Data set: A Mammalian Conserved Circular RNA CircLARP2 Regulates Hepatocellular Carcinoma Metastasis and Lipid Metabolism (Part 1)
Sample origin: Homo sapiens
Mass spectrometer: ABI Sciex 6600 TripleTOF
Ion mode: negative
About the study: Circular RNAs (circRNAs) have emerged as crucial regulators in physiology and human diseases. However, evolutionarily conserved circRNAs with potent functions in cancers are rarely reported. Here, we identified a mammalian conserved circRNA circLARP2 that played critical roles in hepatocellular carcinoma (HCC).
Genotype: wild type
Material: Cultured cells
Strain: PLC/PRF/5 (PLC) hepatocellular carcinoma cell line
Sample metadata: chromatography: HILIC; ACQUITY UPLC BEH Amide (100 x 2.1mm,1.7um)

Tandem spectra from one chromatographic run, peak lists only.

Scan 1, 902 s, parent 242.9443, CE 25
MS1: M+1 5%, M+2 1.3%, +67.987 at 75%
146.9608 <271>
148.9566 <15>
174.9559 <1000>
189.0082 <12>

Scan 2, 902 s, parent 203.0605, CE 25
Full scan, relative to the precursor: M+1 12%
88.8831 <14>
99.9248 <14>
114.9381 <82>
115.9204 <30>
116.9280 <16>
118.9660 <87>
131.8293 <12>
146.9608 <23>
156.9993 <61>
158.9973 <39>
160.8929 <36>
161.0130 <1000>
175.0651 <34>
179.0404 <13>
201.0452 <17>
203.0606 <269>

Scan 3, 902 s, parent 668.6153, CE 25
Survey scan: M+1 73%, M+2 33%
229.7420 <901>
264.8576 <964>
340.0115 <1000>
389.3636 <977>

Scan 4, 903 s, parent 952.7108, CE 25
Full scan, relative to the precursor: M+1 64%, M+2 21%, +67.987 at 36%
78.9051 <40>
112.9849 <1000>
337.4153 <55>
422.3461 <45>
707.2666 <47>

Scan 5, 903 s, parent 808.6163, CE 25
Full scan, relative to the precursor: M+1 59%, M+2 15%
100.9328 <179>
112.9348 <38>
115.9200 <1000>
158.9752 <757>
212.9993 <44>
301.9487 <92>
465.8027 <42>
733.6713 <42>

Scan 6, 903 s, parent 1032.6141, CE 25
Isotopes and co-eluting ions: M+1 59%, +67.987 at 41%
99.9256 <89>
112.9851 <374>
236.1713 <92>
281.2498 <1000>
367.3591 <243>
828.6516 <712>
896.6235 <122>

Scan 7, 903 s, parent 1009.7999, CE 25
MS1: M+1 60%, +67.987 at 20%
78.9584 <295>
86.0628 <236>
112.9081 <200>
112.9848 <416>
168.0428 <426>
279.2345 <473>
281.2492 <610>
293.9381 <220>
352.1502 <220>
507.2009 <222>
570.0481 <254>
667.5225 <459>
669.5406 <324>
928.6967 <250>
949.7850 <1000>

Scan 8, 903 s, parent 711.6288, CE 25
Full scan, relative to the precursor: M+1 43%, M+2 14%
76.2274 <421>
83.4832 <427>
85.4728 <447>
111.1858 <427>
301.9486 <1000>
676.6804 <453>

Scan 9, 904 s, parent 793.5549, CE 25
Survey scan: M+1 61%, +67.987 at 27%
87.9246 <314>
103.9195 <831>
108.0348 <162>
123.9456 <306>
159.9333 <273>
185.9499 <307>
196.1896 <174>
232.7676 <170>
274.6967 <178>
347.7173 <157>
393.2736 <197>
509.3187 <519>
733.5438 <179>
747.5531 <667>
749.5812 <214>
793.5547 <1000>

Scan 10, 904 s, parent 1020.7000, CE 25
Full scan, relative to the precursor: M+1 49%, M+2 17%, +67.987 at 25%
84.2219 <44>
98.5182 <44>
112.9848 <1000>
123.3998 <42>
156.5034 <47>
180.9730 <110>
244.2438 <53>

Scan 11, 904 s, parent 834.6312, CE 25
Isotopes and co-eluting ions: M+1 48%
115.9200 <1000>
116.4165 <249>
132.4261 <284>
158.9753 <813>
175.6425 <270>
303.2320 <251>

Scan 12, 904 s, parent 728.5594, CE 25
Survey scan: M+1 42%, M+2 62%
78.9180 <1000>
179.1098 <72>
281.2492 <701>
309.2809 <119>
461.1472 <77>
728.5688 <166>

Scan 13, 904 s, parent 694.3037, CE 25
237.2236 <53>
240.2968 <11>
263.2393 <72>
349.3488 <54>
366.3764 <57>
367.3581 <53>
392.3912 <219>
408.3860 <41>
600.6139 <23>
616.6088 <24>
618.6237 <67>
648.6325 <1000>

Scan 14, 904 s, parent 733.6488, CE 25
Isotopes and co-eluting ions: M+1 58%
81.9636 <133>
82.9535 <193>
84.0083 <1000>
85.1173 <157>
127.8393 <143>
174.8397 <158>
206.8329 <160>
217.8529 <193>
648.6374 <239>

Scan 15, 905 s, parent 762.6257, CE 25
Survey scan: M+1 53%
112.9849 <1000>
215.9142 <15>
253.2190 <15>
255.2330 <14>
716.6109 <17>

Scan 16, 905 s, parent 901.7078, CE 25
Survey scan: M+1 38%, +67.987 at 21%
75.7102 <195>
96.6158 <192>
103.5343 <211>
394.3774 <240>
841.7119 <1000>

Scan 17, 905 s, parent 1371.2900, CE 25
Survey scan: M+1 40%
187.8795 <792>
205.1549 <873>
215.7908 <1000>
223.2044 <852>
386.3399 <765>
566.0369 <976>
1294.5377 <924>

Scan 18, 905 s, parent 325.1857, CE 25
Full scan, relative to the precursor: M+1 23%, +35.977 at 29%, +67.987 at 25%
111.9468 <31>
189.0077 <202>
218.0453 <30>
259.0343 <32>
325.1851 <1000>

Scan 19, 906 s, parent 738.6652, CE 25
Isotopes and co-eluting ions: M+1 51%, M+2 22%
86.1225 <14>
89.0236 <1000>
114.8489 <13>
353.2101 <15>
355.0280 <14>
692.5992 <33>

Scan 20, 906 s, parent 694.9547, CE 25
146.1236 <18>
147.0401 <22>
216.0951 <23>
237.2234 <84>
263.2390 <96>
349.3485 <45>
366.3766 <66>
367.3607 <53>
392.3911 <245>
393.3963 <45>
616.6035 <24>
618.6213 <70>
619.6222 <27>
648.6322 <1000>
649.6345 <298>

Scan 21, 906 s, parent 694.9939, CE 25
165.1449 <19>
237.2231 <97>
263.2388 <83>
301.9481 <44>
349.3498 <67>
366.3754 <58>
367.3605 <64>
392.3914 <265>
393.3936 <24>
408.3879 <59>
600.6133 <29>
616.6036 <52>
618.6254 <46>
648.6324 <1000>
649.6360 <358>

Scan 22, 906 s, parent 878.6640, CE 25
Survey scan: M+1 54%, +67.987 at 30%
213.2160 <53>
259.2430 <65>
261.9712 <61>
280.1222 <48>
303.2340 <1000>
373.1891 <66>
395.3875 <344>
488.8580 <57>
592.4333 <61>
878.6636 <130>

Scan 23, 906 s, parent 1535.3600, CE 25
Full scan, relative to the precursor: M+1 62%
156.4556 <754>
199.1663 <818>
270.3652 <622>
499.5785 <766>
549.9335 <878>
870.1690 <1000>

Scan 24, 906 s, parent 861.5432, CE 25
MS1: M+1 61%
110.9820 <193>
119.9979 <198>
223.8658 <222>
281.2485 <316>
801.6836 <1000>

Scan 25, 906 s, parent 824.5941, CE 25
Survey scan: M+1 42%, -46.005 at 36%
96.9692 <118>
146.9609 <273>
174.9558 <1000>
218.8529 <119>
248.0571 <134>
250.9969 <131>
333.9351 <135>
373.9545 <137>
638.7850 <158>
775.8529 <151>
804.5040 <162>

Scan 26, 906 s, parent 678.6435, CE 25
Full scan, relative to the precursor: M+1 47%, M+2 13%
111.1500 <269>
243.1846 <216>
301.2217 <266>
316.9550 <289>
334.9048 <294>
524.5798 <287>
535.8911 <264>
618.3546 <246>
632.6402 <428>
678.6505 <1000>

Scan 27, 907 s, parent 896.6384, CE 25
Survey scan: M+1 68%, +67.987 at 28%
140.0109 <28>
253.2172 <25>
281.2496 <1000>
301.9492 <33>
367.3592 <302>
564.4059 <53>
828.4913 <34>
828.6540 <378>
884.9716 <27>

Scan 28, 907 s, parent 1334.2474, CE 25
76.7041 <804>
79.9341 <1000>
85.5235 <758>
86.8400 <845>
250.3602 <933>
276.8594 <954>
434.5481 <854>

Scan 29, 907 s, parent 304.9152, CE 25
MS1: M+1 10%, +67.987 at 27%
120.9479 <13>
146.9606 <148>
171.1011 <12>
174.9559 <1000>
180.9112 <12>
248.9241 <22>
276.9197 <16>
304.9151 <34>

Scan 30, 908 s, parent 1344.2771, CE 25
217.1599 <29>
237.2236 <26>
392.3914 <72>
550.0048 <28>
648.6321 <1000>

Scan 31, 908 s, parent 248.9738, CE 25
112.9849 <720>
180.9727 <18>
214.9984 <13>
248.9740 <1000>

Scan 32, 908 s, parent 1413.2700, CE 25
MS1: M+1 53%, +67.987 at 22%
103.0294 <160>
107.0689 <122>
112.9849 <1000>
193.9055 <127>
213.9465 <124>
385.6862 <153>
419.5104 <139>
452.9761 <138>
835.5957 <145>
1108.0261 <163>
1184.2627 <169>
1398.2102 <153>

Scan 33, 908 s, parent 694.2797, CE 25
122.8765 <20>
237.2229 <61>
263.2391 <73>
328.2638 <24>
349.3475 <35>
366.3732 <58>
367.3595 <25>
392.3918 <191>
408.3876 <27>
616.6052 <31>
618.6193 <88>
648.6332 <1000>
679.7697 <23>

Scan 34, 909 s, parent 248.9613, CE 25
112.9849 <1000>
180.9728 <26>

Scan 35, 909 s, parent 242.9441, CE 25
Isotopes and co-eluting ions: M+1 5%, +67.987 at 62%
146.9608 <270>
174.9559 <1000>
189.0078 <18>

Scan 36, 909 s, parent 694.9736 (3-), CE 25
110.0829 <11>
115.0338 <12>
177.0544 <11>
216.0010 <15>
237.2222 <17>
263.2394 <14>
265.2148 <10>
349.3476 <13>
366.3752 <19>
367.3618 <16>
392.3899 <60>
616.6031 <21>
618.6230 <28>
648.6326 <1000>
649.6369 <298>
649.7540 <22>
680.5477 <12>
687.8732 <11>

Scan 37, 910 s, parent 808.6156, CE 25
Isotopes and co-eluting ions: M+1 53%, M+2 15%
99.9248 <36>
100.9327 <176>
113.9256 <19>
115.9200 <1000>
122.1356 <18>
130.9830 <21>
156.1695 <17>
158.9752 <760>
160.8923 <20>
170.0961 <20>
190.8908 <17>
278.7138 <19>
301.8742 <19>
394.4174 <19>
478.4334 <19>
683.6100 <18>

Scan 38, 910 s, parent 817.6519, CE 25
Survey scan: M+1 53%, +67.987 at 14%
125.9733 <17>
301.9026 <31>
773.6661 <25>
817.6539 <1000>

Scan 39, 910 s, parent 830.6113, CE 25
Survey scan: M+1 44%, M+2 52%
112.9850 <624>
172.1585 <57>
255.2336 <69>
269.7481 <72>
270.2077 <53>
281.2496 <1000>
282.2533 <258>
283.2575 <93>
368.3618 <78>
529.6241 <63>
716.6129 <103>
770.5760 <173>
788.5999 <63>

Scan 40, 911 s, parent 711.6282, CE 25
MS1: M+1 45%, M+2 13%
152.8163 <861>
216.0273 <841>
427.7448 <873>
474.4285 <828>
646.5291 <1000>

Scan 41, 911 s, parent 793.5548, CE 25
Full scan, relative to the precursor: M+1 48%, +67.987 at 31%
87.9245 <229>
103.9194 <744>
104.9271 <127>
141.9595 <182>
158.9095 <101>
159.9335 <292>
177.9571 <132>
185.9495 <262>
293.0821 <105>
311.9892 <153>
362.9180 <114>
424.3017 <105>
509.3193 <439>
653.5250 <106>
685.5040 <133>
733.5435 <188>
747.5491 <721>
793.5536 <1000>

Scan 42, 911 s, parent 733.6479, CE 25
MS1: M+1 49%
82.9534 <380>
83.0235 <171>
84.0083 <1000>
200.0890 <208>
363.0307 <193>
435.7827 <240>
648.6423 <284>

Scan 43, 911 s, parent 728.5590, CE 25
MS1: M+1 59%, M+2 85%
78.9180 <1000>
98.9910 <62>
281.2495 <486>
632.2009 <65>
728.5626 <140>

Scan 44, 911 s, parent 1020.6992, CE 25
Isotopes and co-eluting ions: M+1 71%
89.9850 <113>
108.0819 <136>
112.9850 <1000>
291.3557 <126>

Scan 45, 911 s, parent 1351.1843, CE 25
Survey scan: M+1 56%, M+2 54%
90.8689 <145>
91.0807 <143>
131.9733 <178>
525.0060 <184>
833.6144 <214>
845.8325 <164>
1197.9482 <191>
1351.1664 <1000>

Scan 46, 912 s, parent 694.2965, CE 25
91.9603 <26>
237.2229 <47>
263.2381 <80>
349.3488 <40>
366.3750 <60>
367.3601 <46>
392.3916 <194>
408.3853 <29>
616.6064 <40>
618.6223 <79>
648.6324 <1000>

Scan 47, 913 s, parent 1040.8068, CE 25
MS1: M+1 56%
112.9848 <124>
329.2498 <1000>
447.4988 <78>
638.3369 <72>
728.5619 <96>
918.6174 <99>
1040.8109 <502>

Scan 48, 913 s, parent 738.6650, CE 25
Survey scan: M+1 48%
89.0236 <1000>
98.8804 <41>
106.9280 <45>
215.0661 <61>
215.0841 <55>
356.7791 <45>
358.7121 <42>

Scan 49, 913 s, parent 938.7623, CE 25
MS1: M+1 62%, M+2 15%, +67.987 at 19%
112.0753 <14>
112.9846 <22>
248.1403 <16>
253.2181 <36>
255.2340 <172>
281.2496 <1000>
299.9214 <16>
301.9448 <31>
303.0730 <16>
375.2336 <53>
399.8997 <16>
579.4153 <17>
619.3820 <17>
656.5075 <33>
674.5152 <28>
816.2394 <17>
938.7630 <404>

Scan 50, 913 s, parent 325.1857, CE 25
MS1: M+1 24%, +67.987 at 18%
81.8809 <23>
87.8999 <22>
104.9528 <37>
123.1354 <24>
144.9033 <25>
146.9603 <35>
173.0953 <24>
189.0078 <246>
196.9689 <30>
216.0104 <34>
325.1852 <1000>

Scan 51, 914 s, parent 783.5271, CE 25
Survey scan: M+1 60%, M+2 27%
103.9197 <630>
149.9041 <469>
150.8101 <298>
170.0910 <270>
175.9202 <372>
231.9027 <291>
503.2845 <302>
709.2756 <284>
783.5266 <1000>

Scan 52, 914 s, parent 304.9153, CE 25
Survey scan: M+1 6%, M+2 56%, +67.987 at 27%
112.9852 <11>
146.9608 <180>
168.9195 <11>
174.9560 <1000>
248.9247 <15>
304.9146 <33>

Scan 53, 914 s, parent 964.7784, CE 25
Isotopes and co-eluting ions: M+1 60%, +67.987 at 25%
96.1100 <14>
253.2179 <26>
255.2352 <54>
281.2495 <1000>
308.1349 <16>
367.3567 <18>
375.2361 <22>
401.2500 <45>
691.1240 <18>
700.5330 <45>
964.7783 <345>

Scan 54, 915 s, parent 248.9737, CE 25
112.9849 <1000>
180.9104 <36>
180.9726 <28>
248.9740 <742>

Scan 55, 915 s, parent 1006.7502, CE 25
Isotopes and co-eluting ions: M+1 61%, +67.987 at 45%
112.9850 <89>
154.8713 <70>
253.2182 <81>
255.2358 <134>
281.2494 <1000>
289.1945 <89>
301.8975 <166>
438.3138 <88>
938.7619 <588>

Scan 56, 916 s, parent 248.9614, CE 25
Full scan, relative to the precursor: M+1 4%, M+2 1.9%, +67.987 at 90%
112.9849 <1000>
180.9102 <34>
180.9733 <24>

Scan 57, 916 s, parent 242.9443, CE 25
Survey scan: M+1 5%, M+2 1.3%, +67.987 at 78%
146.9608 <277>
148.9567 <16>
174.9559 <1000>
189.0078 <17>

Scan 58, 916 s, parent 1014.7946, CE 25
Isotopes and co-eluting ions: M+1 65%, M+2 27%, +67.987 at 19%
78.9357 <32>
78.9581 <43>
129.0769 <33>
145.8464 <36>
259.2435 <111>
303.1974 <74>
303.2342 <1000>
305.2497 <43>
308.8454 <37>
329.2488 <302>
391.7424 <34>
662.1083 <37>
693.4184 <41>
728.5676 <62>
882.5455 <41>
1014.7949 <439>

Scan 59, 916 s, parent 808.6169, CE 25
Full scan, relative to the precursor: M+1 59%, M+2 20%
100.9328 <179>
115.9201 <1000>
158.9753 <625>
226.9823 <117>
289.0729 <125>
301.9038 <215>
347.6690 <151>
395.0691 <128>
428.3917 <127>
444.1586 <128>

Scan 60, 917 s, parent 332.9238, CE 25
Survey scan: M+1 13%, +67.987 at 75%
75.8744 <36>
112.9849 <1000>
180.9725 <100>
193.8958 <38>
265.1492 <193>
282.8763 <41>

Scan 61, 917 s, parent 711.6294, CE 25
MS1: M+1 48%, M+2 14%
77.1729 <414>
126.7740 <407>
214.4636 <1000>
243.0381 <503>
319.1091 <449>

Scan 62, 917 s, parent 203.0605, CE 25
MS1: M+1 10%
88.8992 <14>
99.9247 <15>
114.9382 <95>
115.9202 <17>
118.9656 <89>
146.9604 <18>
156.9991 <67>
158.9969 <48>
160.8922 <63>
161.0129 <1000>
175.0656 <29>
201.0446 <31>
203.0603 <260>

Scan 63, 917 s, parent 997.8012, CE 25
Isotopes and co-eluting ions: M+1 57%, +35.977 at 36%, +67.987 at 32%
112.9850 <281>
168.0430 <355>
174.8902 <114>
204.9501 <111>
267.2338 <153>
269.2470 <107>
281.2500 <379>
292.9196 <115>
655.5215 <368>
667.5234 <166>
669.5363 <250>
937.7785 <1000>

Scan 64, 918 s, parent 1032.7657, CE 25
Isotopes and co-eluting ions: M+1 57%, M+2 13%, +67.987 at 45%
147.9480 <63>
217.8449 <66>
255.2333 <80>
281.2497 <1000>
319.2699 <79>
531.5603 <77>
649.6001 <74>
964.7710 <467>

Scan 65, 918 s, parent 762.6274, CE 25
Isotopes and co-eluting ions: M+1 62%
85.8986 <110>
112.9850 <1000>
136.1708 <93>
253.2180 <227>
255.2333 <180>
434.7889 <107>
594.2280 <97>
702.5519 <114>

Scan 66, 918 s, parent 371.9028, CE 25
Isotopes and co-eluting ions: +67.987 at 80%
75.3557 <242>
118.6748 <272>
131.2251 <237>
157.7526 <276>
204.5806 <266>
209.4951 <267>
215.3185 <618>
221.8471 <254>
235.9262 <1000>

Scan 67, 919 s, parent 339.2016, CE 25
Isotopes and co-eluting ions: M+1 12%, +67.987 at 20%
112.9848 <35>
134.9769 <39>
144.0352 <34>
203.9381 <47>
229.8197 <32>
301.9039 <63>
305.1218 <28>
339.2010 <1000>

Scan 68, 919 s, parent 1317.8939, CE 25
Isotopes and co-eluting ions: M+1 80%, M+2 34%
78.9579 <256>
87.9753 <70>
152.9957 <454>
199.1702 <96>
202.7749 <70>
227.2015 <312>
253.2176 <1000>
389.2122 <351>
407.2226 <109>
453.9538 <76>
617.4225 <141>
643.4363 <115>
797.6539 <87>
1079.3640 <108>
1317.8846 <190>

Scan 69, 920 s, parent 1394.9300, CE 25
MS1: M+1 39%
78.9581 <291>
91.1285 <140>
115.9580 <137>
152.9954 <509>
180.9201 <137>
253.2183 <1000>
254.2216 <279>
301.9463 <344>
389.2132 <367>
407.2249 <122>
418.8038 <158>
516.9009 <130>
724.8506 <141>

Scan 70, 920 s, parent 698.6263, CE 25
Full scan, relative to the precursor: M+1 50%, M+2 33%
104.9540 <460>
116.8959 <429>
219.0617 <421>
229.1445 <412>
279.2326 <559>
301.9026 <1000>
585.4530 <492>

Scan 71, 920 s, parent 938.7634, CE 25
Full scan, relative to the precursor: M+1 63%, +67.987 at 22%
125.0163 <32>
216.8118 <59>
253.2185 <76>
255.2346 <150>
267.2325 <36>
281.2496 <1000>
324.3300 <35>
374.2806 <33>
375.2296 <49>
531.5245 <36>
674.5092 <39>
708.4201 <43>
938.7632 <474>

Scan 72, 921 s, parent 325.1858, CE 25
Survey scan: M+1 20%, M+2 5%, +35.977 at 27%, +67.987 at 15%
104.9529 <66>
146.9605 <45>
189.0082 <285>
215.9986 <30>
279.8580 <51>
325.1852 <1000>

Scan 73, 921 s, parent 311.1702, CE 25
146.9607 <93>
148.9566 <11>
174.9559 <1000>
223.0398 <16>
242.9438 <30>
267.0307 <12>
311.1694 <192>

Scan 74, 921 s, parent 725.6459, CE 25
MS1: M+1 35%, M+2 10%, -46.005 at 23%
133.3476 <896>
253.0051 <959>
404.2703 <1000>
